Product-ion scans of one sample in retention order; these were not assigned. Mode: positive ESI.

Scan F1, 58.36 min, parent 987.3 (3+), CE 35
              m/z RelativeIntensity
-----------------------------------
           1309.5               100
           1175.5                42
            908.9                40
            841.3                33
           1145.1                33
           1872.0                32
           1336.3                31
           1107.0                30
           1282.0                30
           1069.8                28
            775.2                28
            747.7                27
            592.4                24
            889.4                23
           1041.9                18
           1870.8                16
           1241.0                16
           1176.2                14
            523.2                13
           1411.8                13
            480.4                13
            610.3                12
            822.3                12
            894.9                12
           1550.4                12
           1014.5                11
           1530.9                10
           1548.8                10
            853.3                10
            457.7                 9
           1206.1                 9
            877.9                 9
           1818.1                 9
            802.5                 9
           1703.6                 8
            835.4                 7

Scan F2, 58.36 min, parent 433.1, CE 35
              m/z RelativeIntensity
-----------------------------------
            271.0               100

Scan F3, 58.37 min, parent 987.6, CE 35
              m/z RelativeIntensity
-----------------------------------
            908.4               100
            877.7                82
            870.0                71
            969.1                52
            967.0                45
            535.5                39
            898.0                35
            343.4                34
            668.9                32
            760.8                29
            433.2                26
            802.4                24
            822.9                23
            747.4                23
            941.7                17
            382.7                14
            708.8                12
            807.9                10

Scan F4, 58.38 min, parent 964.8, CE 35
              m/z RelativeIntensity
-----------------------------------
            677.2               100
            929.3                89
            529.5                42
            946.9                32
            706.5                28
            398.3                20
            568.3                18

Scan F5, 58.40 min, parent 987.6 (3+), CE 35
              m/z RelativeIntensity
-----------------------------------
            908.3               100
           1014.6                88
           1144.4                55
            877.9                48
           1300.1                42
           1145.0                41
           1548.8                40
           1309.0                39
            802.4                37
           1175.6                35
            775.0                33
           1069.5                33
           1336.8                28
           1604.1                28
           1640.7                27
            970.2                24
            747.5                24
           1679.2                22
            422.3                21
            381.5                21
           1411.8                17
            894.7                17
            471.6                16
            755.7                13
            969.1                11
           1984.0                10
           1107.0                 6

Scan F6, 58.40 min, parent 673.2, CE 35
              m/z RelativeIntensity
-----------------------------------
            655.2               100
            511.3                58
            643.2                23
            251.1                18
            553.3                17
            471.1                14
            570.2                12
            636.1                12
            533.6                11
            436.2                11
            625.4                10
            399.4                 9
            555.1                 9
            483.6                 9
            455.0                 9
            637.2                 8
            446.9                 8
            611.4                 8
            461.1                 7
            493.3                 6
            440.4                 6
            365.2                 5
            265.3                 5
            580.6                 5
            255.3                 5
            569.0                 4

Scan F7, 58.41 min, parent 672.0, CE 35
              m/z RelativeIntensity
-----------------------------------
            653.4               100
            644.8                65
            654.4                50
            479.3                50
            513.1                47
            556.7                47
            574.9                45
            509.4                38
            234.9                36
            473.2                35
            602.7                31
            560.5                29
            655.5                29
            641.5                28
            564.3                27
            510.4                23
            427.3                21
            527.1                20
            614.9                18
            329.2                18
            449.5                18
            411.2                17
            423.1                17
            613.6                17
            599.6                16
            391.2                14
            551.3                14
            608.1                13
            491.0                12
            539.4                 9
            605.4                 8
            611.3                 8
            383.5                 7

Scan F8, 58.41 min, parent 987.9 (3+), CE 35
              m/z RelativeIntensity
-----------------------------------
           1175.8               100
           1309.2                85
           1042.1                53
            480.5                43
            908.6                42
            877.6                34
           1336.8                33
           1014.7                31
            966.4                28
            610.6                27
            962.1                27
           1281.5                21
           1069.6                21
           1411.7                18
           1548.7                18
            747.7                17
           1282.5                14
           1203.3                13
            802.6                13
           1145.6                12
           1015.4                12
            536.3                11
           1300.8                10
           1144.9                10
            535.5                10
            447.4                10
            668.9                 9
            928.5                 9
            988.0                 9
           1604.7                 8
           1178.4                 8
            343.4                 8
            957.4                 8
           1816.3                 7
           1603.2                 7
            901.1                 7

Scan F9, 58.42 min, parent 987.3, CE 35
              m/z RelativeIntensity
-----------------------------------
            965.4               100
            811.8                95
            481.4                50
            987.2                42
            917.5                36
            865.2                19
            809.1                16
            625.1                14
            739.1                 9

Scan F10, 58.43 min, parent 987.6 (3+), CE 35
              m/z RelativeIntensity
-----------------------------------
           1309.1               100
           1549.1                74
           1069.5                50
           1603.9                50
           1336.9                41
            610.0                37
           1042.1                36
            861.5                28
            877.6                27
           1107.2                24
            900.6                24
            610.7                23
           1014.5                19
           1175.4                18
           1144.6                17
            802.5                17
           1282.2                16
           1815.9                14
            719.7                11
           1281.5                10
           1549.9                10
           1240.4                 9
           1870.9                 9
            832.4                 8
            897.0                 8
            849.3                 7
           1716.5                 6
            535.2                 6
           1126.6                 6
            740.7                 6
            480.4                 5
            965.3                 5
            482.1                 4
            825.5                 4

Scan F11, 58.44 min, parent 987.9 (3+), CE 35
              m/z RelativeIntensity
-----------------------------------
           1175.9               100
           1144.6                89
           1309.1                80
            877.5                75
           1069.6                71
            908.7                65
           1042.2                52
           1281.9                50
           1411.9                47
            962.4                42
           1014.7                42
           1309.7                41
            802.5                32
            535.3                30
            899.8                28
           1549.8                28
           1549.0                26
           1070.3                20
           1871.2                19
           1815.6                16
           1107.0                15
           1282.8                14
            747.7                13
           1126.6                12
            610.3                12
           1240.9                12
           1107.9                12
            706.7                11
           1816.2                10
            536.0                10
           1318.1                10
           1530.8                 9
            599.5                 8
            900.9                 8
           1548.2                 8
           1603.8                 7

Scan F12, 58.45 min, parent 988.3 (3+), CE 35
              m/z RelativeIntensity
-----------------------------------
            908.8               100
           1175.9                74
            775.1                57
            962.5                55
           1042.4                53
           1144.7                51
           1337.8                48
           1310.4                43
            747.4                41
           1309.6                38
            963.2                37
           1014.3                29
           1412.4                29
           1069.4                27
            573.3                22
           1336.6                22
           1015.4                20
            859.6                19
           1070.3                18
           1071.0                17
           1605.2                15
           1549.9                14
            969.5                14
           1281.6                13
           1282.8                13
           1283.7                12
           1549.0                12
            840.4                11
            480.5                11
           1145.7                11
            803.4                11
            611.4                10
            878.6                10
            915.8                10
           1176.7                 9
            521.5                 9

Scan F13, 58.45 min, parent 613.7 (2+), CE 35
              m/z RelativeIntensity
-----------------------------------
            502.3               100
            597.5                98
            380.4                52
            295.1                52
            420.3                45
            453.2                44
            470.7                42
            179.2                42
            542.4                42
            464.1                42
            571.6                39
            583.2                34
            421.3                31
            438.1                28
            418.2                28
            429.3                26
            595.7                26
            515.8                25
            579.2                25
            355.1                24
            461.4                24
            557.4                22
            378.4                22
            581.5                20
            376.0                18
            570.5                18
            483.1                18
            218.2                17
            409.2                14
            307.4                14
            561.0                13
            413.4                13
            555.2                13
            381.4                13
            584.2                13
           1057.7                13

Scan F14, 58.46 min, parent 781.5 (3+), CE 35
              m/z RelativeIntensity
-----------------------------------
            756.4               100
           1000.6                96
            733.4                81
            877.5                49
            664.5                45
            802.4                44
           1198.5                37
            610.4                27
            343.2                24
            866.9                24
            535.4                20
            931.5                19
           1069.7                18
           1465.8                16
            599.8                15
           1144.6                13
            747.2                11
           1732.9                10
            268.2                10
            839.9                 9
            878.7                 8
            757.2                 7
           1336.7                 7
            944.2                 6
            750.5                 6
            867.6                 5
            752.8                 4
            507.6                 4

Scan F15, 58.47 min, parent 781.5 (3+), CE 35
              m/z RelativeIntensity
-----------------------------------
            756.4               100
            733.4                74
           1000.6                72
            877.5                41
            802.5                37
            867.1                30
           1198.7                25
            343.3                23
            931.6                21
            610.4                19
           1069.6                18
            664.4                17
            535.3                15
           1465.7                14
            839.9                13
            734.1                10
           1144.7                 7
           1336.4                 7
            600.1                 7
            763.3                 6
           1077.5                 6
           1733.2                 5
            706.2                 5
            268.0                 5
            757.7                 5
            668.7                 5
           1352.8                 4
            746.1                 4

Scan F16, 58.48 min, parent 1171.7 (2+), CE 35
              m/z RelativeIntensity
-----------------------------------
           1732.9               100
           1198.7                96
           1465.9                85
           1144.8                70
           1411.8                64
           1678.8                61
            931.6                55
            877.7                54
           1134.0                33
           1999.9                33
            664.5                22
            610.3                17
           1000.5                15
           1946.1                12
            535.0                 8
           1144.1                 7
            964.6                 6
           1045.0                 6
            343.5                 6
            646.6                 6
            877.0                 5
            913.6                 5
           1393.7                 5
           1142.6                 5
            991.7                 5

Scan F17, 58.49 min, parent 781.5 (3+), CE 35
              m/z RelativeIntensity
-----------------------------------
            756.5               100
           1000.7                71
            733.6                69
            877.5                40
            535.4                31
            664.4                28
            802.4                27
            867.0                26
            610.3                18
           1198.7                18
            343.2                16
           1144.7                12
            599.8                12
            931.7                12
            803.4                10
           1069.7                10
           1466.0                 8
            677.0                 8
            757.4                 7
            878.6                 7
           1336.7                 6
           1732.9                 6
            840.4                 6
            973.7                 6
           1466.8                 5
            986.6                 5
            665.4                 5
            706.4                 5
            611.4                 5
            268.1                 4

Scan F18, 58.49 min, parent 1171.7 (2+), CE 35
              m/z RelativeIntensity
-----------------------------------
           1411.8               100
           1732.9                93
           1465.8                81
            931.5                76
           1198.7                76
           1144.6                64
           1134.3                57
            877.5                51
           1678.8                47
           1466.8                42
            610.4                40
           1734.0                37
           1412.7                36
           1679.9                33
           1145.6                26
            664.4                24
           1999.8                23
           1199.7                23
            932.7                19
            878.5                15
            913.6                10
            343.2                10
           1947.2                 8
           1069.7                 7
            551.3                 6
           1111.9                 5
            991.5                 5
            611.4                 4
            535.3                 4

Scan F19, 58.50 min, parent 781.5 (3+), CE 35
              m/z RelativeIntensity
-----------------------------------
            756.4               100
            733.4                75
           1000.5                51
            802.4                45
            877.5                37
           1198.7                36
            866.9                34
            535.4                27
            610.5                27
           1069.7                25
            343.1                23
            664.4                21
            931.4                16
            599.9                14
           1465.8                14
            810.5                10
            816.3                 9
           1144.7                 8
           1733.0                 8
            758.2                 7
            936.0                 7
            689.4                 7
            818.4                 6
           1352.7                 6
            762.1                 6
           1336.7                 6
            747.0                 6
            831.0                 6
            648.5                 5
            676.9                 4
            991.7                 4
            839.6                 4

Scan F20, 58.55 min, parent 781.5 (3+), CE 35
              m/z RelativeIntensity
-----------------------------------
            756.4               100
            733.4                86
           1000.5                83
            877.5                55
            802.4                44
           1198.6                33
            343.3                31
            610.4                28
            535.3                26
            931.5                26
           1465.7                25
            866.9                25
            664.4                24
           1069.5                17
           1144.6                13
           1336.7                12
            599.9                11
            268.1                10
            719.1                 7
            839.8                 7
            986.5                 7
           1199.4                 7
            757.2                 6
            677.0                 6
            668.8                 6
            991.7                 6
            747.3                 5
            973.7                 5
            573.1                 5
            706.5                 5
            734.2                 5
           1077.5                 4
            735.6                 4
            600.6                 4
           1732.8                 4
            750.7                 4

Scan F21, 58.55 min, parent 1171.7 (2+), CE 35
              m/z RelativeIntensity
-----------------------------------
           1411.8               100
           1465.7                89
           1732.9                88
           1144.6                76
            931.5                68
           1678.9                68
           1198.8                61
            877.4                60
           1999.8                41
            664.5                31
           1946.0                29
            610.4                27
           1134.0                20
           1198.2                13
            913.7                11
           1336.6                 8
            802.2                 6
           1000.5                 6
           1069.6                 6
            343.3                 5
           1068.8                 4
            964.8                 4
            551.3                 4

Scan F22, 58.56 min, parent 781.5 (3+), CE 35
              m/z RelativeIntensity
-----------------------------------
            756.4               100
           1000.4                71
            733.4                43
            802.4                37
            664.5                32
            343.2                31
           1198.8                31
            877.6                28
            867.0                22
            535.4                19
            610.4                17
           1465.9                16
           1069.7                15
           1144.5                14
            931.5                13
           1733.1                 9
            668.7                 8
            744.8                 6
           1337.0                 6
            719.6                 6
            763.4                 6
            757.3                 6
           1068.8                 5
            746.9                 5
            689.6                 4

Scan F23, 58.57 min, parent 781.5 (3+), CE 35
              m/z RelativeIntensity
-----------------------------------
            756.5               100
           1000.6                59
            733.3                50
            877.4                30
            802.5                26
            664.4                26
            535.4                25
            734.0                20
            610.4                19
           1198.6                18
            866.8                16
            931.5                15
            343.2                13
           1465.9                10
           1336.7                10
            599.9                 9
            867.6                 9
           1069.6                 8
            803.5                 7
           1733.0                 6
           1144.6                 6
            840.0                 6
           1199.7                 6
            676.9                 5
            747.2                 5
            665.5                 5
            878.5                 4

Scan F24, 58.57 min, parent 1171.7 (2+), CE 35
              m/z RelativeIntensity
-----------------------------------
           1198.6               100
           1411.7                98
           1144.6                95
           1465.8                86
           1678.9                75
           1732.9                75
            931.5                73
            877.5                69
           1734.0                52
            610.5                41
            664.3                39
           1466.8                38
           1199.7                37
           1134.7                32
           1412.7                27
           1679.9                25
           1999.8                25
           1145.7                22
           1946.1                16
           1133.9                16
            932.4                15
            878.5                11
            343.0                10
           1001.0                 8
            991.8                 6
            913.6                 4
            646.4                 4
           1068.7                 4
           1181.8                 4
            802.7                 4
            665.6                 4

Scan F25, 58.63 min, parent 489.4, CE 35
              m/z RelativeIntensity
-----------------------------------
            472.1               100
            454.3                57
            426.1                17
            444.1                 9
            407.9                 7
            453.6                 6
            408.6                 5

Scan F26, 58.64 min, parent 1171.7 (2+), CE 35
              m/z RelativeIntensity
-----------------------------------
           1465.9               100
           1144.7                85
           1733.0                84
           1198.7                73
           1411.6                70
           1678.9                58
           1999.9                49
            877.4                46
            931.6                41
           1946.2                27
           1134.2                27
            664.4                26
            610.4                21
           1336.5                16
           1257.9                13
            465.3                10
           1135.2                 9
            878.1                 5
           1084.0                 5
            991.3                 5
           1846.4                 5
           1619.8                 4
            780.3                 4

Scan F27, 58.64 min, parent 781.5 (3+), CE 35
              m/z RelativeIntensity
-----------------------------------
            756.6               100
            733.5                64
            877.6                36
           1000.5                35
            343.3                31
            802.5                31
            535.4                24
            867.1                23
            664.4                23
            610.4                22
           1001.2                21
           1198.7                21
            931.5                18
           1069.7                15
           1336.6                10
            599.8                10
           1465.8                 8
            840.1                 8
            611.3                 8
           1199.5                 8
           1145.5                 7
            803.5                 7
            665.5                 7
           1144.5                 7
            676.9                 7
            706.5                 6
            669.2                 6
            268.2                 5
           1732.9                 5
            932.7                 5
           1200.1                 5
            757.4                 5
           1466.8                 5
            878.4                 4
            573.0                 4
           1337.9                 4

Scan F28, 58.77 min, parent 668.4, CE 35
              m/z RelativeIntensity
-----------------------------------
            471.2               100
            489.1                74
            453.2                49
            651.3                16
            425.1                14
            621.8                 8
            442.9                 7
            650.2                 5
            367.1                 5
            435.6                 5
            421.2                 4
            389.5                 4
            614.8                 4

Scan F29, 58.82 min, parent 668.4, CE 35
              m/z RelativeIntensity
-----------------------------------
            471.3               100
            489.3                81
            453.3                49
            443.2                18
            470.7                18
            651.3                14
            425.4                13
            488.7                13
            585.4                 6
            622.5                 6
            201.1                 6
            650.3                 6
            614.0                 5
            550.8                 5
            204.9                 5
            334.6                 5
            418.2                 5
            632.8                 5
            407.2                 5

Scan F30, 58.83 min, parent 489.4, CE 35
              m/z RelativeIntensity
-----------------------------------
            473.2               100
            455.3                50
            427.2                12
            409.1                 9
            445.5                 7
            471.3                 6
            287.1                 6
            409.9                 5
            202.0                 5
            206.1                 5

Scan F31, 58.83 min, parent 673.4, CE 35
              m/z RelativeIntensity
-----------------------------------
            511.4               100
            467.4                 6

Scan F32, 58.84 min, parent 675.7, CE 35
              m/z RelativeIntensity
-----------------------------------
            657.3               100
            513.5                63
            495.3                41
            501.3                36
            512.8                35
            524.5                33
            626.7                33
            639.2                32
            511.4                24
            583.5                18
            514.5                16
            627.5                14
            643.2                13
            468.5                12
            483.2                12
            373.2                11
            601.5                11
            467.1                11
            621.1                10
            437.3                 9
            535.3                 9
            555.3                 9
            449.6                 8
            556.9                 8
            640.1                 8
            342.1                 7
            634.9                 7
            638.4                 7
            478.5                 7
            565.3                 7
            490.6                 7
            377.5                 7
            339.2                 7
            502.3                 7
            446.9                 6
            426.0                 6

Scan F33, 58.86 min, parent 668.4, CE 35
              m/z RelativeIntensity
-----------------------------------
            471.3               100
            489.3                70
            453.1                29
            488.6                14
            646.1                12
            651.6                10
            578.3                10
            650.8                 9
            217.3                 8
            588.4                 8
            492.9                 6
            443.1                 6
            297.2                 5
            205.1                 4
            650.1                 4

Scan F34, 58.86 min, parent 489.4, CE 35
              m/z RelativeIntensity
-----------------------------------
            473.3               100
            455.2                45
            409.5                14
            427.1                14
            453.0                 6
            446.7                 6
            329.4                 6
            237.1                 6
            463.1                 4

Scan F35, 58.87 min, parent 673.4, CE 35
              m/z RelativeIntensity
-----------------------------------
            511.5               100
            467.5                 7

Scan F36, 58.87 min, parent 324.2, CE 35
              m/z RelativeIntensity
-----------------------------------
            268.2               100

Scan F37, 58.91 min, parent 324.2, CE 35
              m/z RelativeIntensity
-----------------------------------
            268.1               100

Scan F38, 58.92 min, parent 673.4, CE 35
              m/z RelativeIntensity
-----------------------------------
            511.4               100
            467.5                 9
            512.5                 6

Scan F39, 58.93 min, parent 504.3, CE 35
              m/z RelativeIntensity
-----------------------------------
            469.1               100
            486.2                93
            284.1                82
            203.2                35
            487.1                30
            248.6                21
            309.2                19
            399.1                19
            413.7                16
            220.8                15
            422.8                15
            330.9                14
            439.9                14
            161.1                14
            152.2                11
            392.6                11
            229.5                10
            477.6                10
            239.9                10
            463.2                10
            397.5                10
            310.4                 9
            231.1                 9
            444.3                 9
            472.4                 9
            292.8                 8
            235.3                 8
            352.0                 8
            416.1                 8
            369.3                 7
            405.1                 7
            459.3                 6
            487.7                 6
            147.0                 6
            367.2                 6
            194.1                 5

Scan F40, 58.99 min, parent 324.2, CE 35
              m/z RelativeIntensity
-----------------------------------
            268.2               100

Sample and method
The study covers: Daucus carota, Capsicum annuum, Malus pumila, Brassica oleracea var. italica
Instrument: LTQ-FT (Thermo Fisher Scientific)
Sample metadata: tissue: fruit; organism: Fragaria x ananassa; isolate: KDRI2022_SE62_KP015
Title: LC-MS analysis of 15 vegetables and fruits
